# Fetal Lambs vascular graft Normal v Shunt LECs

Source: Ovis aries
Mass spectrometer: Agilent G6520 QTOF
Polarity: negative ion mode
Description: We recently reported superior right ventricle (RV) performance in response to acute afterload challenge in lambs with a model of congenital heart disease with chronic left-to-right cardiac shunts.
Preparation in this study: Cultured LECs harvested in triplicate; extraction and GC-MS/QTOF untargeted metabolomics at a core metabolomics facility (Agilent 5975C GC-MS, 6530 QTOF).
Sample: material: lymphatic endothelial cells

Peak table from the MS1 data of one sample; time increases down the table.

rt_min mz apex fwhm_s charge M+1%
26.10 199.169 9.5e2 54 - -
26.12 807.988 1.3e3 93 - -
26.12 596.798 8.8e2 11 - -
26.13 434.878 1.2e3 22 - -
26.13 1031.988 1.0e3 13 - -
26.13 443.261 9.6e2 18 - -
26.13 220.924 8.1e2 22 - -
26.15 415.871 1.6e3 32 - -
26.15 416.863 1.3e3 6 - -
26.15 285.048 1.0e3 10 - -
26.17 413.848 1.2e3 10 - -
26.18 477.840 1.2e3 53 - -
26.18 198.954 8.2e2 8 - -
26.18 176.978 8.1e2 10 - -
26.20 276.945 1.5e3 6 - -
26.22 170.832 1.1e3 36 - -
26.25 577.817 1.6e3 74 - -
26.25 248.970 1.3e3 11 - -
26.25 233.042 1.2e3 46 - -
26.25 264.035 1.0e3 23 - -
26.25 122.032 9.7e2 63 - -
26.25 501.844 8.3e2 16 - -
26.27 196.886 1.6e3 34 - -
26.27 280.939 1.0e3 53 - -
26.27 595.786 9.0e2 30 - -
26.28 276.944 1.5e3 24 - -
26.28 354.853 1.2e3 25 - -
26.30 250.019 1.0e3 10 - -
26.30 406.865 9.4e2 81 - -
26.32 353.857 1.3e3 53 - -
26.32 264.030 1.1e3 10 - -
26.32 596.808 9.0e2 30 - -
26.33 432.896 9.1e2 11 - -
26.35 176.929 1.4e3 102 - -
26.35 434.873 1.1e3 6 - -
26.35 205.014 9.8e2 7 - -
26.35 177.037 9.0e2 16 - -
26.35 260.920 8.5e2 28 - -
26.37 594.775 1.6e3 272 - -
26.37 265.035 1.3e3 26 - -
26.37 490.801 1.2e3 68 - -
26.37 1062.017 9.3e2 89 - -
26.38 416.865 1.2e3 9 1 34
26.38 201.022 9.9e2 19 - -
26.40 318.896 1.4e3 13 - -
26.40 413.855 1.4e3 21 - -
26.40 638.778 1.3e3 25 1 61
26.40 253.028 1.3e3 22 - -
26.42 553.817 8.5e2 24 - -
26.42 348.836 8.3e2 19 - -
26.43 192.884 1.4e3 6 - -
26.43 214.915 1.3e3 54 - -
26.43 252.904 1.2e3 15 - -
26.45 533.809 1.4e3 34 - -
26.45 251.018 1.2e3 33 - -
26.45 595.780 8.2e2 9 - -
26.48 460.900 9.9e2 57 - -
26.50 318.891 1.5e3 25 - -
26.50 233.039 1.1e3 7 - -
26.52 138.938 1.1e3 37 - -
26.53 396.221 8.3e2 12 - -
26.55 579.813 1.4e3 24 - -
26.55 441.867 1.1e3 139 - -
26.55 477.838 1.1e3 34 - -
26.57 380.903 1.2e3 38 - -
26.57 415.866 1.2e3 6 - -
26.57 442.861 8.4e2 36 - -
26.58 430.842 1.6e3 7 - -
26.58 358.878 1.6e3 71 1 39
26.58 305.217 8.5e2 10 - -
26.60 278.945 1.1e3 16 - -
26.60 155.060 8.6e2 27 - -
26.60 356.995 8.2e2 16 - -
26.62 415.872 1.6e3 21 - -
26.62 638.782 1.5e3 71 - -
26.62 455.835 1.4e3 108 - -
26.62 98.952 1.1e3 65 - -
26.62 1031.014 9.9e2 84 - -
26.62 520.846 9.0e2 7 - -
26.62 233.046 8.6e2 8 - -
26.62 208.932 8.4e2 33 - -
26.63 458.829 1.6e3 31 - -
26.63 265.032 1.3e3 16 - -
26.63 168.964 1.1e3 40 - -
26.63 499.844 8.4e2 14 - -
26.65 438.860 1.5e3 20 - -
26.65 436.861 1.5e3 63 - -
26.65 439.871 1.4e3 45 - -
26.65 416.867 1.4e3 14 - -
26.65 173.076 1.2e3 90 - -
26.65 286.910 1.2e3 10 - -
26.65 210.922 9.2e2 11 - -
26.65 161.005 8.3e2 13 - -
26.65 256.234 8.1e2 8 - -
26.67 490.800 1.2e3 23 - -
26.67 311.901 1.2e3 28 - -
26.67 176.929 1.2e3 53 - -
26.67 278.942 1.1e3 9 - -
26.67 442.868 9.1e2 13 - -
26.68 519.848 1.4e3 64 - -
26.68 372.870 1.3e3 47 - -
26.68 280.937 8.9e2 8 - -
26.68 250.020 8.9e2 16 - -
26.70 358.877 1.4e3 13 - -
26.70 174.059 1.3e3 76 - -
26.72 257.923 1.5e3 42 - -
26.72 137.936 1.3e3 72 - -
26.72 353.858 1.2e3 38 - -
26.73 354.852 1.5e3 36 - -
26.73 413.855 1.4e3 4 - -
26.73 253.025 1.3e3 23 - -
26.73 285.046 1.2e3 29 - -
26.73 312.899 9.8e2 22 - -
26.75 222.024 1.4e3 7 - -
26.75 252.901 1.2e3 63 - -
26.75 434.881 9.3e2 10 - -
26.77 415.867 1.0e3 11 - -
26.77 243.968 8.9e2 66 - -
26.77 315.251 8.4e2 8 - -
26.78 396.212 8.4e2 9 - -
26.80 1031.009 9.5e2 25 - -
26.82 276.945 1.4e3 15 - -
26.83 371.869 1.2e3 35 - -
26.83 866.000 8.3e2 7 - -
26.85 607.381 1.2e3 54 - -
26.85 264.032 9.6e2 15 - -
26.85 312.983 9.1e2 27 - -
26.87 394.973 1.4e3 6 - -
26.87 473.275 1.1e3 26 - -
26.87 435.280 1.0e3 41 - -
26.87 236.178 9.4e2 21 - -
26.88 330.984 1.6e3 23 - -
26.88 214.913 1.4e3 31 - -
26.88 430.965 1.2e3 13 - -
26.88 350.844 8.2e2 26 - -
26.90 430.839 1.6e3 11 - -
26.90 444.968 1.4e3 16 - -
26.90 459.302 1.3e3 31 - -
26.90 138.936 1.1e3 33 - -
26.90 461.291 1.1e3 26 - -
26.90 288.909 9.7e2 17 - -
26.90 226.009 8.0e2 8 - -
26.92 591.334 1.1e3 21 - -
26.92 275.219 1.0e3 9 - -
26.92 476.328 8.3e2 19 - -
26.93 222.027 1.2e3 7 - -
26.93 544.964 9.7e2 18 - -
26.93 161.006 8.3e2 13 - -
26.95 285.049 1.3e3 21 - -
26.95 594.961 9.5e2 10 - -
26.95 644.958 9.4e2 9 - -
26.95 417.258 9.1e2 30 - -
26.97 253.024 1.4e3 20 - -
26.97 449.287 1.4e3 41 - -
26.97 447.273 1.0e3 49 - -
26.97 256.897 9.9e2 22 - -
26.98 390.254 1.5e3 29 - -
27.00 254.904 1.4e3 10 - -
27.02 285.100 9.9e2 9 - -
27.02 241.216 9.0e2 51 - -
27.02 591.330 9.0e2 11 - -
27.02 1176.233 8.8e2 120 - -
27.02 462.900 8.7e2 16 - -
27.03 171.137 1.5e3 40 - -
27.03 443.257 1.0e3 67 - -
27.05 192.886 1.6e3 30 - -
27.05 312.987 8.5e2 17 - -
27.07 275.215 9.0e2 19 - -
27.08 440.855 1.1e3 9 - -
27.08 339.198 1.0e3 13 - -
27.08 264.032 9.5e2 11 - -
27.08 280.236 9.4e2 27 - -
27.08 445.187 9.0e2 6 - -
27.12 390.251 1.2e3 31 - -
27.12 364.888 8.2e2 19 - -
27.13 338.892 9.5e2 6 - -
27.17 196.883 1.4e3 7 - -
27.17 1031.022 8.8e2 7 - -
27.18 177.040 1.2e3 22 - -
27.18 372.874 8.4e2 26 - -
27.20 459.295 1.1e3 12 - -
27.20 305.217 1.0e3 26 - -
27.20 473.265 9.5e2 17 - -
27.20 181.007 8.8e2 29 - -
27.20 323.011 8.4e2 7 - -
27.22 439.116 1.2e3 23 - -
27.22 222.030 9.5e2 16 - -
27.22 161.003 9.1e2 33 - -
27.22 358.875 8.9e2 14 - -
27.22 485.266 8.5e2 25 - -
27.28 434.872 1.0e3 5 - -
27.28 997.011 8.7e2 68 - -
27.28 214.916 8.5e2 22 - -
27.30 233.924 1.4e3 56 - -
27.30 807.988 1.1e3 45 - -
27.30 380.973 1.0e3 15 - -
27.30 195.030 8.4e2 48 - -
27.30 247.053 8.1e2 33 - -
27.35 302.989 1.4e3 39 - -
27.35 280.984 1.2e3 8 - -
